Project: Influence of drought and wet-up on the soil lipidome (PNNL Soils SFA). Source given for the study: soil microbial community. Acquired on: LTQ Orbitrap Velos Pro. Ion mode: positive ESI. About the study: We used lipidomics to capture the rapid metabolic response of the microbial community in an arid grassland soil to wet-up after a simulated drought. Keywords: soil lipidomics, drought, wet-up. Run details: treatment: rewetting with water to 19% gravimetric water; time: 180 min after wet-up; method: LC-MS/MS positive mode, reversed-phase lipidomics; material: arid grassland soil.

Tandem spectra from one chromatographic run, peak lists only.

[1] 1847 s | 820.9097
strong (>30%): 820.9099
weak (<5%): 535.5994 563.6307 564.6351 801.8971 802.9000

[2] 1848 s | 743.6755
strong (>30%): 667.6528 685.6578
medium (5-30%): 674.3855 724.9328 725.7454
weak (<5%): 675.3795 686.5080 726.5456

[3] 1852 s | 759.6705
strong (>30%): 683.6691 701.6398
medium (5-30%): 665.6859
weak (<5%): 702.4244

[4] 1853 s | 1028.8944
strong (>30%): 1010.9465
medium (5-30%): 542.4796 974.9550 992.9818
weak (<5%): 475.4775 500.5675

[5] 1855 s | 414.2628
strong (>30%): 395.3479 396.2838 397.2935
medium (5-30%): 109.1246 216.0199
weak (<5%): 241.1737 297.2961

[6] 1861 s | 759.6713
strong (>30%): 384.3252 401.3516
medium (5-30%): 355.2931 665.5946
weak (<5%): 97.1001 97.9857 101.0013 102.1273 192.2111 252.8398 278.0614 312.2568 342.2449 444.1640 450.9586 520.8277

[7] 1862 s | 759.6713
strong (>30%): 683.6821 701.6522
medium (5-30%): 665.6327
weak (<5%): 702.4747

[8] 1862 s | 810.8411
strong (>30%): 810.8416
weak (<5%): 809.8391 810.2614 810.4020 810.4789 810.5391 811.1349 811.2065 811.2726

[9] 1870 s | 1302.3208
strong (>30%): 743.7982 1284.3743
medium (5-30%): 557.6843 613.6983 615.6696 633.7036 651.7465 669.7415 689.7751 707.6929 725.8629 1210.4246 1228.3435 1266.3262
weak (<5%): 575.7504 597.7163 857.8137 1246.4923

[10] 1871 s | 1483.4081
strong (>30%): 213.0785 324.8466 368.1080 411.6730 576.6459 625.2296 685.7194 719.3878 725.3774 827.1115 856.9965 863.5245 926.9299 973.9965 1016.4088 1126.0082 1371.8632 1459.8250

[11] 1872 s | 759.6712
strong (>30%): 384.3255 401.3513
medium (5-30%): 102.1274 184.0718 665.5971
weak (<5%): 90.0200 100.9181 116.9416 132.1564 163.1436 173.1012 180.1494 195.8038 226.0424 301.6740 541.1460 688.7077

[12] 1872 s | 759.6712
strong (>30%): 665.6656 683.6683 701.6790
weak (<5%): 702.4465

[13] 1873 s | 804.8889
strong (>30%): 300.3256 804.8884
medium (5-30%): 296.3307
weak (<5%): 272.2945 282.3150 301.3289 328.3569 786.8782 787.8831

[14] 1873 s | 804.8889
strong (>30%): 300.3288 787.0346
medium (5-30%): 272.2815 282.3019 296.3284 328.4017 788.0449

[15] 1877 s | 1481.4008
strong (>30%): 94.1280 95.1015 132.1680 226.0980 248.1881 302.7071 325.7921 544.2776 586.2980 631.8995 634.1313 657.7556 1103.0702 1193.9562

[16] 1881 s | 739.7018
strong (>30%): 681.7109
medium (5-30%): 608.7391
weak (<5%): 663.6978

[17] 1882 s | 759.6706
strong (>30%): 683.6747 701.6508
medium (5-30%): 665.6815

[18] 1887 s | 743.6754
strong (>30%): 667.6683 685.6215
medium (5-30%): 674.3809 725.7112
weak (<5%): 666.8502 675.3787 724.8857

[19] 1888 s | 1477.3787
strong (>30%): 1477.2784
weak (<5%): 1476.1602 1476.3042

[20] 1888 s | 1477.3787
strong (>30%): 1459.6543 1460.4705
medium (5-30%): 1461.4257

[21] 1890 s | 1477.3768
strong (>30%): 200.8708 243.1065 490.3169 538.3815 645.1622

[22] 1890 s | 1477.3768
strong (>30%): 1477.3694
weak (<5%): 1416.6063 1419.3258 1433.3187 1459.0165 1459.8369 1460.4431

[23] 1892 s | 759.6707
strong (>30%): 665.6174 683.6415 701.6185
weak (<5%): 702.4305

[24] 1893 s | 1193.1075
strong (>30%): 1175.0114 1175.9458
medium (5-30%): 924.9733 936.9935 950.7794 1131.7427 1133.1549 1135.2227 1157.2783 1161.4391
weak (<5%): 573.8295 617.6302 812.7689 897.9055 1125.6012 1147.2101 1158.3257 1165.3904

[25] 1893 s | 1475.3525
strong (>30%): 1475.3502
medium (5-30%): 1457.2496 1458.1514
weak (<5%): 1047.8030 1093.6343 1162.4219 1388.0234 1399.0864 1406.3108 1414.8778 1416.0372 1417.0558 1417.6906 1431.0953 1439.3274 1442.3397 1444.2952 1456.2871

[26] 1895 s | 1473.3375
strong (>30%): 113.0185 265.1764 375.8147 802.3079 802.3932 827.0538 904.6121 1441.6025

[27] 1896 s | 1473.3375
strong (>30%): 1454.8043 1455.6040 1456.4994
medium (5-30%): 750.9133 763.6212 833.9049 1196.0425 1214.2173 1215.1409 1312.2430 1404.8782 1405.9946 1413.2609 1419.4041 1436.7405 1437.6494 1441.4058 1464.0067

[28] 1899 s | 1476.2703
strong (>30%): 1476.2754
weak (<5%): 1475.1714 1475.6055

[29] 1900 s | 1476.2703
strong (>30%): 1476.5402

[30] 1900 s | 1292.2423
strong (>30%): 737.6921 1218.2196 1274.2712
medium (5-30%): 551.6384 553.6413 569.6413 609.6572 611.6912 627.6638 629.8071 645.6930 663.6859 665.7071 683.7686 701.6807 719.7009 1200.2982 1256.2949

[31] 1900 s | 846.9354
strong (>30%): 846.9361
medium (5-30%): 590.6597
weak (<5%): 534.5975 535.6003 591.6636 594.6557 828.9272 829.9288

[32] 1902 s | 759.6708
strong (>30%): 683.6700 701.6469
medium (5-30%): 665.6964

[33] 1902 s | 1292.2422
strong (>30%): 1220.3601 1276.2870
medium (5-30%): 553.6078 554.6527 610.6791 611.7507 646.7126 701.7275 702.7617 703.7330 720.7966 721.7374 737.7952 738.7333 739.7717 1202.3820 1240.3600 1258.4840

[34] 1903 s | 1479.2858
strong (>30%): 1479.2871
weak (<5%): 1477.0024 1477.1764 1477.3474 1477.5184 1477.6862

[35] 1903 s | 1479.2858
strong (>30%): 1478.5264 1479.2832

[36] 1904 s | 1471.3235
strong (>30%): 746.9327
medium (5-30%): 537.5648 573.4790 812.8323 1046.8954 1177.0510 1186.1482 1233.2350 1233.9716 1273.4813 1312.4722 1404.1815 1421.3871 1427.3259 1431.3870 1445.7336 1454.7361 1455.3892

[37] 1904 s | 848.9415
strong (>30%): 848.9410
medium (5-30%): 591.6632
weak (<5%): 534.5973 535.5999 536.6039 590.6594 592.6663 829.9291 830.9337 831.9310

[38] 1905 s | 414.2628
strong (>30%): 395.3322 396.2851 397.2480
medium (5-30%): 216.1044 255.2162
weak (<5%): 109.1075 241.1657 258.9587 297.2616 301.2761 357.3482

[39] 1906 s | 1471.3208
strong (>30%): 531.4214 975.0334 977.2755 1030.7122 1042.4540 1127.1621 1132.1646 1176.6025 1393.7306 1396.4808 1412.4294 1413.5544 1454.1746
medium (5-30%): 1031.4636 1436.7938

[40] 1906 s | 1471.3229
strong (>30%): 469.2680 757.5869 775.3719 806.0610 814.6669 999.1036 1059.3882 1144.0156 1292.5209 1311.0349 1329.4183 1403.2811 1408.5759 1411.5400 1428.8196 1454.0795 1454.7184
medium (5-30%): 975.5300

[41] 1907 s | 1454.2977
strong (>30%): 846.9995 848.0813 1437.4629
medium (5-30%): 610.0891 1214.0315 1371.1549 1436.2590 1438.1643
weak (<5%): 344.4055 608.7044 900.4248 902.1029 924.7649 1027.0094 1396.2469 1398.6240 1420.2673 1427.3809

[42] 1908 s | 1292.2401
strong (>30%): 701.5785 737.6570 1218.2338 1274.2133
medium (5-30%): 551.5718 553.5645 555.5585 569.5838 609.7176 611.5773 627.6982 629.5970 645.5910 663.6595 683.6679 719.6328 1200.1888 1256.2876

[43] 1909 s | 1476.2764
strong (>30%): 1470.6854 1471.8763 1472.0399 1472.2078 1472.5533 1472.7205 1472.8995 1473.0599 1473.2374 1473.4104 1473.5695 1473.7589 1473.9117 1474.0931 1474.2617 1474.4329 1474.6060

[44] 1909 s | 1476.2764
strong (>30%): 1315.3761 1316.4919 1317.4922 1460.6041
medium (5-30%): 706.8266 916.9657 919.0892 920.1074 1005.0563 1047.4025 1157.2321 1166.8896 1262.9623 1340.8137 1363.9766 1420.3342 1448.9203 1459.5568

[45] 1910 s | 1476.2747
strong (>30%): 1476.2739
weak (<5%): 1475.2670 1475.4772 1475.6194

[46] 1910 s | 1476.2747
strong (>30%): 1476.5710

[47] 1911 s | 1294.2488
strong (>30%): 1276.2606
medium (5-30%): 554.7026 610.6973 611.6967 628.7023 646.7185 701.7559 702.7777 719.7146 720.7447 721.7360 737.6938 738.7491 739.7213 1202.2905 1220.3346 1240.4559 1258.3655

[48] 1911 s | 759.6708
strong (>30%): 665.6570 683.6796 701.6427
weak (<5%): 702.2714

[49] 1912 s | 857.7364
strong (>30%): 165.0906 179.1063 441.3719
medium (5-30%): 151.0751 175.0750 177.0907 189.0907 191.1061 205.1220 219.1374 443.3875 591.4391
weak (<5%): 111.1164 203.1062 217.1218 245.1530 325.1433

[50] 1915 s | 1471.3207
strong (>30%): 565.3613 673.3871 776.5612 855.8591 905.2112 1017.1844 1041.7977 1055.9266 1136.6819 1189.1642 1342.0461 1406.4708 1411.3866 1435.9011 1441.1945 1454.2375 1455.0660
medium (5-30%): 484.4122

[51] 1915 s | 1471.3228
strong (>30%): 874.6686 1144.9576 1215.3750 1381.0601 1408.2008 1411.1417 1435.4895 1440.5757 1453.4081 1454.2129
medium (5-30%): 402.4758 599.3756 627.7499 932.9373 1016.6719 1397.3839 1419.1506 1422.2021

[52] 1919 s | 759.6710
strong (>30%): 665.5795 683.6358 701.6560
weak (<5%): 702.5220

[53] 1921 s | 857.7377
strong (>30%): 165.0906 179.1063 441.3719
medium (5-30%): 151.0750 175.0750 177.0906 189.0905 191.1060 205.1220 219.1373 443.3872 591.4393 839.8555
weak (<5%): 203.1060 217.1218 245.1530 325.1427 415.3558

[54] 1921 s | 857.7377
strong (>30%): 441.3887 591.4601
medium (5-30%): 443.3785 593.4401 839.8868
weak (<5%): 415.3361

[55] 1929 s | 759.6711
strong (>30%): 665.6741 683.6782 701.6647
weak (<5%): 702.4048

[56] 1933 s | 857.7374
strong (>30%): 165.0906 179.1063 441.3718
medium (5-30%): 151.0750 175.0749 177.0906 189.0906 191.1062 205.1218 219.1373 443.3872 591.4388
weak (<5%): 97.1006 203.1060 217.1219 245.1528 325.1426 415.3560

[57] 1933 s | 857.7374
strong (>30%): 441.3634 591.4970
medium (5-30%): 443.3992 590.6821 593.4556 839.8298
weak (<5%): 415.4565 429.3523 577.5059 839.1935 840.6859

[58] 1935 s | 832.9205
strong (>30%): 300.3256 832.9203
medium (5-30%): 272.2945 296.3307 328.3568 356.3883 814.9099
weak (<5%): 268.2995 282.3150 301.3289 310.3464 324.3623 329.3606 338.3777 352.3937 357.3918 815.9126

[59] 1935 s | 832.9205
strong (>30%): 300.3122 815.0495
medium (5-30%): 272.2607 296.3179 328.3554 356.4052 816.0486

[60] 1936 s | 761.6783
strong (>30%): 184.0730 667.6033 761.6800
medium (5-30%): 384.3235 385.3290 386.3317 401.3513 402.3552 403.3589 495.3414
weak (<5%): 95.0847 123.1173 185.0771 603.1400 623.2411 666.5906 684.6990 729.0343

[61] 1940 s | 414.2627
strong (>30%): 395.3336 396.2630 397.2551 414.2581
medium (5-30%): 215.9434
weak (<5%): 97.0693 109.1205 217.0974 241.1325 269.1284 297.2294

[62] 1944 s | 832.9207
strong (>30%): 832.9204
medium (5-30%): 272.2946 296.3307 300.3256 328.3569 356.3885 814.9100
weak (<5%): 268.2997 282.3151 301.3294 310.3465 324.3622 352.3937

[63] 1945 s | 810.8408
strong (>30%): 810.8411
weak (<5%): 809.8485 809.8988 810.2635 810.3353 810.4055 810.4762 810.5389 811.0726 811.1334 811.2064 811.2734

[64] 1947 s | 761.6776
strong (>30%): 685.6386 703.6605
medium (5-30%): 666.6726 667.6764 684.6977 702.7328 743.6191
weak (<5%): 495.3108

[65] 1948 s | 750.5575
strong (>30%): 493.5869 520.7226 663.4858 732.6382
medium (5-30%): 483.4873 492.5945 494.5983 649.6403 681.4312 682.5135 690.3837 692.6882 705.7097 706.5869 718.3805 722.5757 731.8014 733.6004

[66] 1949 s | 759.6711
strong (>30%): 384.3254 401.3517
medium (5-30%): 355.2961 665.5964
weak (<5%): 102.1276 136.0422 184.0741 469.1342 496.0228 499.4013 604.1144

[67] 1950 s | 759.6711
strong (>30%): 665.6627 683.6329 701.6458

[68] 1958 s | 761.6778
strong (>30%): 667.6719 685.6617 703.6415
medium (5-30%): 666.7220 684.6846 702.6908 743.5844

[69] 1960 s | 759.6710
strong (>30%): 665.6514 683.6513 701.6334
weak (<5%): 702.3148

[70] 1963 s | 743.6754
strong (>30%): 667.6650 685.6319
medium (5-30%): 674.3582 675.4129 725.6888

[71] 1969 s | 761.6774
strong (>30%): 667.6901 685.7036 703.7064
medium (5-30%): 666.7601 684.8164 702.8232 743.5540

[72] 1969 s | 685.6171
strong (>30%): 384.3257 386.3411
medium (5-30%): 105.0695 264.2679 265.2696 282.2785 283.2821 300.2892 301.2928 355.2988 401.3520 403.3670 649.6321 667.6431
weak (<5%): 131.0853 266.2555

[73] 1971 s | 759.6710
strong (>30%): 665.6501 683.6743 701.6411
weak (<5%): 702.2455

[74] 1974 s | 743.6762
strong (>30%): 667.6395 685.5712
medium (5-30%): 674.3594 675.3378 725.6062
weak (<5%): 686.3128 724.9147 726.6359
